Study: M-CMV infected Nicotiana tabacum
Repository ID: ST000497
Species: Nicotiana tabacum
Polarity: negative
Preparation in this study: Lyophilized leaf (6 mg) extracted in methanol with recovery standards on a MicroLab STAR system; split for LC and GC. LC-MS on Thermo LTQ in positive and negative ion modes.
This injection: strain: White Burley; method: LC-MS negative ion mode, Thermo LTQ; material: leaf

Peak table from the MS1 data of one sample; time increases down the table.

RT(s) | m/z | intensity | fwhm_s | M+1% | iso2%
39 | 807.7 | 4.2e3 | 3 | - | -
39 | 847.7 | 4.2e3 | 2 | 80 | -
39 | 959.7 | 4.1e3 | 3 | - | -
39 | 544.9 | 4.1e3 | 5 | - | -
39 | 755.0 | 3.9e3 | 5 | - | -
39 | 691.1 | 3.9e3 | 4 | - | -
39 | 760.8 | 3.9e3 | 4 | - | -
39 | 692.9 | 3.9e3 | 5 | 57 | -
39 | 600.8 | 3.8e3 | 4 | - | -
39 | 498.2 | 3.7e3 | 2 | - | -
39 | 891.3 | 3.5e3 | 2 | 75 | -
39 | 681.0 | 3.5e3 | 3 | - | -
39 | 659.9 | 3.5e3 | 3 | - | -
39 | 925.8 | 3.5e3 | 4 | - | -
39 | 819.1 | 3.4e3 | 4 | - | -
39 | 913.7 | 3.4e3 | 3 | - | -
39 | 783.7 | 3.3e3 | 4 | - | -
39 | 878.7 | 3.3e3 | 2 | - | -
39 | 874.6 | 3.3e3 | 2 | - | -
39 | 884.8 | 3.2e3 | 2 | - | -
39 | 623.7 | 3.1e3 | 3 | - | -
39 | 794.3 | 3.1e3 | 2 | - | -
39 | 706.8 | 3.0e3 | 6 | - | -
39 | 518.9 | 3.0e3 | 6 | - | -
39 | 776.5 | 3.0e3 | 2 | - | -
39 | 722.5 | 2.9e3 | 3 | - | -
39 | 618.0 | 2.9e3 | 6 | - | -
39 | 957.5 | 2.9e3 | 3 | - | -
39 | 414.9 | 2.9e3 | 3 | - | -
39 | 821.6 | 2.9e3 | 4 | - | -
39 | 576.8 | 2.8e3 | 4 | - | -
39 | 200.0 | 2.8e3 | 4 | - | -
39 | 924.0 | 2.6e3 | 4 | - | -
39 | 176.0 | 2.6e3 | 2 | - | -
39 | 467.8 | 7.4e3 | 3 | - | -
39 | 770.5 | 7.3e3 | 3 | - | -
39 | 462.6 | 7.0e3 | 3 | - | -
39 | 500.5 | 6.6e3 | 3 | - | -
39 | 399.7 | 6.6e3 | 2 | - | -
39 | 401.9 | 6.3e3 | 2 | - | -
39 | 750.8 | 6.2e3 | 2 | - | -
39 | 686.9 | 6.0e3 | 4 | 41 | -
39 | 633.9 | 5.7e3 | 2 | - | -
39 | 869.2 | 5.6e3 | 2 | - | -
39 | 967.9 | 5.4e3 | 5 | 62 | -
39 | 752.7 | 5.3e3 | 3 | 62 | -
39 | 637.9 | 5.3e3 | 2 | - | -
39 | 688.9 | 5.1e3 | 4 | 68 | -
39 | 635.8 | 5.1e3 | 5 | - | -
39 | 786.8 | 5.0e3 | 3 | - | -
39 | 819.8 | 5.0e3 | 4 | - | -
39 | 965.7 | 5.0e3 | 2 | - | -
39 | 684.7 | 4.9e3 | 3 | - | -
39 | 809.8 | 4.9e3 | 3 | - | -
39 | 670.8 | 4.7e3 | 3 | - | -
39 | 672.9 | 4.6e3 | 3 | - | -
39 | 861.4 | 4.3e3 | 5 | - | -
39 | 666.8 | 4.2e3 | 3 | - | -
39 | 899.5 | 4.2e3 | 2 | - | -
39 | 601.7 | 4.2e3 | 3 | - | -
39 | 939.1 | 4.2e3 | 3 | - | -
39 | 728.7 | 4.1e3 | 3 | - | -
39 | 904.7 | 4.0e3 | 3 | - | -
39 | 723.7 | 4.0e3 | 3 | - | -
39 | 846.6 | 3.9e3 | 2 | - | -
39 | 946.2 | 3.8e3 | 4 | - | -
39 | 568.0 | 3.8e3 | 5 | - | -
39 | 981.0 | 3.7e3 | 5 | - | -
39 | 715.2 | 3.7e3 | 2 | - | -
39 | 701.6 | 3.7e3 | 4 | - | -
39 | 862.7 | 3.7e3 | 3 | - | -
39 | 778.9 | 3.7e3 | 4 | - | -
39 | 612.8 | 3.6e3 | 3 | - | -
39 | 771.8 | 3.6e3 | 4 | - | -
39 | 234.1 | 3.5e3 | 4 | - | -
39 | 648.6 | 3.5e3 | 3 | - | -
39 | 838.7 | 3.4e3 | 2 | - | -
39 | 536.0 | 3.1e3 | 4 | - | -
39 | 521.9 | 3.0e3 | 2 | - | -
39 | 972.7 | 3.0e3 | 4 | - | -
39 | 757.9 | 2.9e3 | 3 | - | -
39 | 782.7 | 2.8e3 | 3 | - | -
39 | 684.0 | 2.8e3 | 6 | - | -
39 | 678.9 | 2.6e3 | 3 | - | -
39 | 986.2 | 2.5e3 | 4 | - | -
39 | 873.4 | 2.4e3 | 4 | - | -
39 | 667.7 | 7.3e3 | 3 | - | -
39 | 284.1 | 6.4e3 | 6 | - | -
39 | 444.9 | 6.1e3 | 3 | - | -
39 | 152.1 | 6.0e3 | 4 | - | -
39 | 447.9 | 5.9e3 | 3 | - | -
39 | 547.8 | 5.3e3 | 3 | - | -
39 | 430.0 | 4.8e3 | 3 | - | -
39 | 869.9 | 4.7e3 | 3 | - | -
39 | 649.9 | 4.6e3 | 3 | - | -
39 | 449.0 | 4.5e3 | 5 | - | -
39 | 534.0 | 4.5e3 | 5 | - | -
39 | 528.8 | 4.3e3 | 5 | - | -
39 | 277.0 | 4.1e3 | 14 | - | -
39 | 885.6 | 4.1e3 | 3 | - | -
39 | 756.1 | 4.0e3 | 5 | 69 | -
39 | 569.8 | 3.9e3 | 3 | - | -
39 | 784.9 | 3.6e3 | 3 | - | -
39 | 700.6 | 3.5e3 | 2 | - | -
39 | 942.9 | 3.4e3 | 5 | 76 | -
39 | 734.0 | 3.3e3 | 5 | - | -
39 | 486.0 | 2.7e3 | 6 | - | -
39 | 615.8 | 2.6e3 | 4 | - | -
40 | 470.0 | 5.6e3 | 3 | - | -
40 | 470.9 | 4.8e3 | 3 | - | -
40 | 529.9 | 4.3e3 | 5 | - | -
40 | 991.4 | 4.1e3 | 3 | - | -
40 | 654.9 | 3.9e3 | 5 | - | -
40 | 936.8 | 3.9e3 | 5 | - | -
40 | 613.9 | 3.8e3 | 3 | - | -
40 | 839.7 | 3.6e3 | 2 | - | -
40 | 858.7 | 3.4e3 | 5 | - | -
40 | 627.0 | 3.1e3 | 7 | - | -
40 | 860.6 | 2.8e3 | 3 | - | -
40 | 975.6 | 2.7e3 | 4 | - | -
40 | 539.2 | 2.6e3 | 2 | - | -
40 | 922.8 | 2.6e3 | 4 | - | -
40 | 898.5 | 2.6e3 | 3 | - | -
40 | 994.5 | 2.5e3 | 3 | - | -
40 | 314.4 | 2.3e3 | 3 | - | -
40 | 598.2 | 6.0e3 | 4 | - | -
40 | 685.7 | 5.9e3 | 3 | - | -
40 | 514.9 | 5.5e3 | 4 | - | -
40 | 699.7 | 4.9e3 | 4 | - | -
40 | 288.1 | 4.8e3 | 3 | - | -
40 | 508.9 | 4.7e3 | 3 | - | -
40 | 408.0 | 4.6e3 | 5 | - | -
40 | 952.8 | 4.5e3 | 4 | - | -
40 | 499.1 | 4.5e3 | 4 | - | -
40 | 636.1 | 4.3e3 | 2 | - | -
40 | 695.0 | 4.3e3 | 4 | - | -
40 | 503.3 | 4.3e3 | 3 | - | -
40 | 775.0 | 3.7e3 | 3 | - | -
40 | 711.9 | 3.4e3 | 2 | - | -
40 | 494.9 | 3.1e3 | 4 | - | -
40 | 738.4 | 2.2e3 | 4 | - | -
41 | 354.2 | 7.5e3 | 2 | - | -
41 | 356.1 | 7.2e3 | 2 | - | -
41 | 543.0 | 7.0e3 | 3 | 55 | -
41 | 515.2 | 6.8e3 | 3 | - | -
41 | 546.9 | 6.2e3 | 4 | - | -
41 | 487.1 | 6.2e3 | 2 | - | -
41 | 433.9 | 6.0e3 | 6 | - | -
41 | 516.0 | 5.9e3 | 4 | - | -
41 | 510.9 | 5.6e3 | 4 | - | -
41 | 409.1 | 5.3e3 | 2 | - | -
41 | 221.1 | 5.2e3 | 3 | - | -
41 | 589.4 | 5.2e3 | 3 | 56 | -
41 | 587.9 | 5.1e3 | 2 | - | -
41 | 307.3 | 4.9e3 | 4 | - | -
41 | 540.1 | 4.7e3 | 3 | - | -
41 | 538.1 | 4.3e3 | 2 | - | -
41 | 597.1 | 4.3e3 | 3 | - | -
41 | 541.1 | 4.3e3 | 2 | - | -
41 | 579.2 | 4.1e3 | 2 | - | -
41 | 510.0 | 4.0e3 | 5 | - | -
41 | 629.1 | 3.8e3 | 4 | - | -
41 | 961.7 | 3.6e3 | 3 | - | -
41 | 521.1 | 3.2e3 | 4 | - | -
41 | 566.1 | 3.1e3 | 4 | - | -
41 | 414.0 | 2.3e3 | 4 | - | -
41 | 460.3 | 2.3e3 | 4 | - | -
41 | 723.2 | 2.2e3 | 4 | - | -
41 | 813.1 | 2.1e3 | 3 | - | -
41 | 717.0 | 2.0e3 | 4 | - | -
41 | 324.2 | 6.8e3 | 2 | - | -
41 | 298.2 | 6.7e3 | 3 | 28 | -
41 | 433.0 | 6.6e3 | 6 | - | -
41 | 217.1 | 6.3e3 | 4 | - | -
41 | 240.9 | 6.2e3 | 4 | - | -
41 | 528.0 | 5.2e3 | 2 | - | -
41 | 336.2 | 4.9e3 | 2 | - | -
41 | 183.1 | 4.4e3 | 10 | - | -
41 | 321.2 | 4.4e3 | 7 | - | -
41 | 506.0 | 4.3e3 | 4 | - | -
41 | 406.0 | 4.3e3 | 6 | - | -
41 | 520.1 | 3.4e3 | 3 | - | -
41 | 498.3 | 2.4e3 | 4 | - | -
41 | 647.1 | 2.1e3 | 5 | - | -
41 | 743.1 | 1.9e3 | 3 | - | -
41 | 563.0 | 1.7e3 | 5 | - | -
41 | 443.0 | 1.6e3 | 5 | - | -
41 | 435.0 | 7.2e3 | 3 | 32 | -
41 | 148.2 | 6.9e3 | 6 | - | -
41 | 388.0 | 6.6e3 | 4 | - | -
41 | 428.0 | 6.3e3 | 2 | - | -
41 | 389.0 | 6.2e3 | 3 | 32 | -
41 | 174.2 | 5.6e3 | 4 | - | -
41 | 353.1 | 5.3e3 | 3 | - | -
41 | 476.2 | 5.3e3 | 3 | - | -
41 | 426.1 | 3.9e3 | 3 | - | -
41 | 344.0 | 3.4e3 | 4 | - | -
41 | 289.1 | 2.8e3 | 4 | - | -
41 | 514.3 | 2.8e3 | 3 | - | -
41 | 273.0 | 2.7e3 | 8 | - | -
41 | 348.1 | 2.7e3 | 5 | - | -
41 | 442.0 | 2.7e3 | 5 | - | -
41 | 380.1 | 2.4e3 | 5 | - | -
41 | 622.2 | 2.3e3 | 3 | - | -
41 | 577.9 | 2.3e3 | 4 | - | -
41 | 214.2 | 2.1e3 | 7 | - | -
41 | 663.0 | 2.0e3 | 4 | - | -
41 | 678.1 | 1.5e3 | 4 | - | -
41 | 645.2 | 1.3e3 | 5 | - | -
42 | 469.2 | 7.4e3 | 2 | - | -
42 | 150.1 | 4.9e3 | 8 | - | -
42 | 491.1 | 4.7e3 | 1 | - | -
42 | 350.9 | 4.5e3 | 2 | - | -
42 | 381.2 | 4.1e3 | 4 | - | -
42 | 419.0 | 2.6e3 | 3 | - | -
42 | 468.5 | 2.5e3 | 3 | - | -
42 | 545.6 | 2.3e3 | 4 | - | -
42 | 262.9 | 4.1e3 | 7 | - | -
42 | 358.3 | 4.1e3 | 3 | - | -
42 | 228.1 | 3.3e3 | 7 | - | -
42 | 98.1 | 3.2e3 | 40 | - | -
42 | 281.0 | 3.1e3 | 4 | - | -
42 | 552.2 | 2.9e3 | 3 | - | -
42 | 106.1 | 2.3e3 | 13 | - | -
42 | 444.1 | 2.2e3 | 6 | - | -
42 | 170.1 | 1.9e3 | 6 | - | -
42 | 441.1 | 1.7e3 | 5 | - | -
42 | 676.0 | 1.6e3 | 2 | - | -
42 | 424.8 | 1.6e3 | 3 | - | -
42 | 749.2 | 1.6e3 | 4 | - | -
42 | 655.3 | 1.3e3 | 3 | - | -
43 | 212.1 | 4.3e3 | 7 | - | -
43 | 550.4 | 2.5e3 | 2 | - | -
43 | 309.0 | 2.5e3 | 6 | - | -
43 | 139.0 | 2.2e3 | 42 | - | -
43 | 464.1 | 2.1e3 | 4 | - | -
43 | 605.3 | 2.0e3 | 4 | - | -
43 | 588.9 | 1.9e3 | 4 | - | -
43 | 561.1 | 1.8e3 | 6 | - | -
43 | 420.0 | 1.6e3 | 3 | - | -
43 | 586.9 | 1.5e3 | 6 | - | -
43 | 744.2 | 1.4e3 | 3 | - | -
43 | 757.4 | 1.1e3 | 4 | - | -
43 | 140.1 | 1.1e3 | 5 | - | -
43 | 264.0 | 2.9e3 | 4 | - | -
43 | 401.1 | 2.8e3 | 4 | - | -
43 | 564.0 | 1.6e3 | 3 | - | -
44 | 120.0 | 5.1e3 | 22 | - | -
44 | 379.1 | 3.9e3 | 5 | - | -
44 | 377.1 | 2.9e3 | 6 | - | -
44 | 346.1 | 2.6e3 | 6 | - | -
44 | 481.9 | 2.2e3 | 3 | - | -
44 | 235.0 | 2.2e3 | 7 | - | -
44 | 196.1 | 2.2e3 | 6 | - | -
44 | 394.1 | 2.0e3 | 6 | - | -
44 | 331.0 | 2.0e3 | 3 | - | -
44 | 532.2 | 1.8e3 | 2 | - | -
44 | 555.0 | 1.7e3 | 4 | - | -
44 | 586.1 | 1.6e3 | 5 | - | -
44 | 309.9 | 1.5e3 | 3 | - | -
44 | 307.0 | 1.2e3 | 8 | - | -
44 | 593.0 | 1.2e3 | 3 | - | -
44 | 619.0 | 1.0e3 | 4 | - | -
44 | 458.2 | 9.2e2 | 4 | - | -
44 | 594.4 | 8.3e2 | 4 | - | -
44 | 218.9 | 7.4e3 | 14 | - | -
44 | 360.7 | 6.8e3 | 3 | - | -
44 | 189.0 | 6.2e3 | 4 | - | -
44 | 90.2 | 5.5e3 | 8 | - | -
44 | 299.0 | 5.3e3 | 3 | - | -
44 | 190.2 | 4.0e3 | 3 | - | -
44 | 271.0 | 3.4e3 | 5 | - | -
44 | 300.1 | 2.6e3 | 4 | - | -
44 | 357.0 | 2.3e3 | 6 | - | -
44 | 109.1 | 2.2e3 | 6 | - | -
44 | 382.9 | 2.2e3 | 7 | - | -
44 | 577.4 | 2.1e3 | 3 | - | -
44 | 446.0 | 1.8e3 | 3 | - | -
44 | 562.1 | 1.7e3 | 6 | - | -
44 | 498.8 | 1.5e3 | 3 | - | -
44 | 470.0 | 1.5e3 | 3 | - | -
44 | 592.1 | 1.4e3 | 5 | - | -
44 | 294.0 | 1.3e3 | 3 | - | -
44 | 328.1 | 1.1e3 | 5 | - | -
44 | 751.9 | 8.5e2 | 4 | - | -
45 | 172.1 | 4.0e3 | 5 | - | -
45 | 552.8 | 3.1e3 | 3 | 32 | -
45 | 202.0 | 2.3e3 | 7 | - | -
45 | 494.0 | 1.7e3 | 5 | - | -
45 | 583.0 | 1.6e3 | 4 | - | -
45 | 636.9 | 1.4e3 | 5 | - | -
45 | 831.4 | 1.3e3 | 4 | - | -
45 | 803.9 | 1.0e3 | 4 | - | -
45 | 200.9 | 7.3e3 | 10 | - | -
45 | 440.1 | 2.1e3 | 8 | - | -
45 | 496.2 | 2.1e3 | 6 | - | -
45 | 338.8 | 1.8e3 | 5 | - | -
45 | 576.5 | 1.7e3 | 4 | - | -
45 | 538.9 | 1.7e3 | 3 | - | -
45 | 599.1 | 1.7e3 | 4 | - | -
45 | 418.6 | 1.4e3 | 2 | - | -
45 | 451.1 | 1.2e3 | 2 | - | -
45 | 419.4 | 1.2e3 | 3 | - | -
45 | 713.3 | 1.1e3 | 3 | - | -
45 | 540.9 | 9.0e2 | 3 | - | -
46 | 275.1 | 4.2e3 | 3 | - | -
46 | 335.0 | 3.5e3 | 3 | - | -
46 | 391.0 | 2.7e3 | 3 | - | -
46 | 478.2 | 2.0e3 | 6 | - | -
46 | 266.0 | 2.0e3 | 7 | - | -
46 | 296.2 | 1.2e3 | 7 | - | -
46 | 603.0 | 1.1e3 | 2 | - | -
46 | 550.9 | 1.1e3 | 3 | - | -
46 | 446.3 | 9.5e2 | 3 | - | -
46 | 730.1 | 9.1e2 | 3 | - | -
46 | 459.1 | 9.0e2 | 4 | - | -
46 | 682.7 | 8.8e2 | 2 | - | -
46 | 597.0 | 8.3e2 | 3 | - | -
46 | 177.0 | 6.2e3 | 9 | - | -
46 | 159.0 | 6.2e3 | 4 | - | -
46 | 323.1 | 5.8e3 | 3 | - | -
46 | 318.7 | 3.3e3 | 4 | - | -
46 | 257.0 | 2.8e3 | 6 | - | -
46 | 490.3 | 1.9e3 | 5 | - | -
46 | 276.0 | 1.7e3 | 5 | - | -
46 | 474.2 | 1.6e3 | 3 | - | -
46 | 506.9 | 1.4e3 | 3 | - | -
46 | 483.0 | 1.4e3 | 6 | - | -
46 | 546.0 | 8.7e2 | 3 | - | -
47 | 203.0 | 5.6e3 | 4 | - | -
47 | 297.0 | 1.6e3 | 9 | - | -
47 | 200.2 | 1.6e3 | 3 | - | -
47 | 602.1 | 1.2e3 | 2 | - | -
47 | 219.9 | 4.4e3 | 5 | - | -
47 | 258.1 | 1.4e3 | 7 | - | -
47 | 432.5 | 1.2e3 | 3 | - | -
47 | 430.3 | 9.3e2 | 3 | - | -
48 | 307.8 | 2.3e3 | 4 | - | -
48 | 383.9 | 1.7e3 | 5 | - | -
48 | 420.3 | 1.2e3 | 5 | - | -
48 | 204.1 | 4.0e3 | 3 | - | -
48 | 362.1 | 3.6e3 | 2 | - | -
48 | 86.1 | 2.8e3 | 8 | - | -
48 | 295.1 | 1.2e3 | 7 | - | -
48 | 367.3 | 9.8e2 | 3 | - | -
49 | 81.0 | 4.7e3 | 94 | - | -
49 | 256.3 | 3.8e3 | 12 | - | -
49 | 250.1 | 3.2e3 | 3 | - | -
49 | 236.1 | 2.1e3 | 9 | - | -
49 | 278.0 | 1.8e3 | 7 | - | -
49 | 440.9 | 2.4e3 | 3 | - | -
49 | 404.1 | 6.2e3 | 2 | - | -
49 | 422.3 | 3.3e3 | 4 | - | -
49 | 683.1 | 2.9e3 | 1 | 23 | -
49 | 387.0 | 2.6e3 | 2 | - | -
49 | 440.5 | 2.3e3 | 5 | - | -
49 | 421.0 | 2.2e3 | 3 | - | -
49 | 462.7 | 1.6e3 | 1 | - | -
49 | 418.9 | 1.4e3 | 3 | - | -
49 | 721.3 | 1.2e3 | 2 | 27 | -
49 | 705.2 | 1.2e3 | 2 | - | -
49 | 550.0 | 8.6e2 | 5 | - | -
49 | 509.3 | 8.2e2 | 3 | 33 | -
50 | 234.0 | 3.2e3 | 2 | - | -
50 | 257.1 | 1.1e3 | 6 | - | -
50 | 481.0 | 8.7e2 | 2 | - | -
51 | 130.1 | 3.4e3 | 4 | - | -
51 | 256.1 | 3.2e3 | 3 | - | -
52 | 484.5 | 1.5e3 | 2 | - | -
52 | 372.9 | 1.0e3 | 3 | - | -
53 | 333.0 | 2.8e3 | 2 | 35 | -
53 | 178.0 | 2.8e3 | 2 | - | -
53 | 204.1 | 2.7e3 | 3 | - | -
53 | 236.8 | 2.6e3 | 21 | - | -
53 | 349.0 | 9.6e2 | 3 | - | -
53 | 307.1 | 9.6e2 | 3 | - | -
53 | 221.0 | 5.1e3 | 3 | - | -
53 | 309.2 | 1.6e3 | 4 | - | -
53 | 310.4 | 1.1e3 | 3 | - | -
53 | 302.5 | 9.6e2 | 3 | - | -
54 | 260.0 | 2.8e3 | 2 | - | -
54 | 388.1 | 1.2e3 | 3 | - | -
55 | 264.8 | 3.7e3 | 2 | - | -
55 | 156.1 | 8.9e2 | 10 | - | -
55 | 270.6 | 8.4e2 | 2 | - | -
56 | 215.1 | 2.8e3 | 2 | - | -
56 | 503.3 | 1.1e3 | 3 | - | -
56 | 665.1 | 8.4e2 | 1 | - | -
57 | 351.1 | 9.5e2 | 2 | - | -
57 | 359.2 | 8.6e2 | 2 | - | -
58 | 260.0 | 2.3e3 | 2 | - | -
58 | 260.9 | 1.4e3 | 6 | 23 | -
58 | 267.5 | 1.2e3 | 2 | - | -
59 | 536.2 | 2.1e3 | 3 | - | -
59 | 254.1 | 4.8e3 | 2 | - | -
59 | 311.8 | 1.5e3 | 1 | - | -
59 | 294.0 | 9.7e2 | 2 | - | -
59 | 314.8 | 8.1e2 | 9 | - | -
60 | 315.1 | 1.4e3 | 4 | - | -
60 | 323.1 | 9.2e2 | 2 | - | -
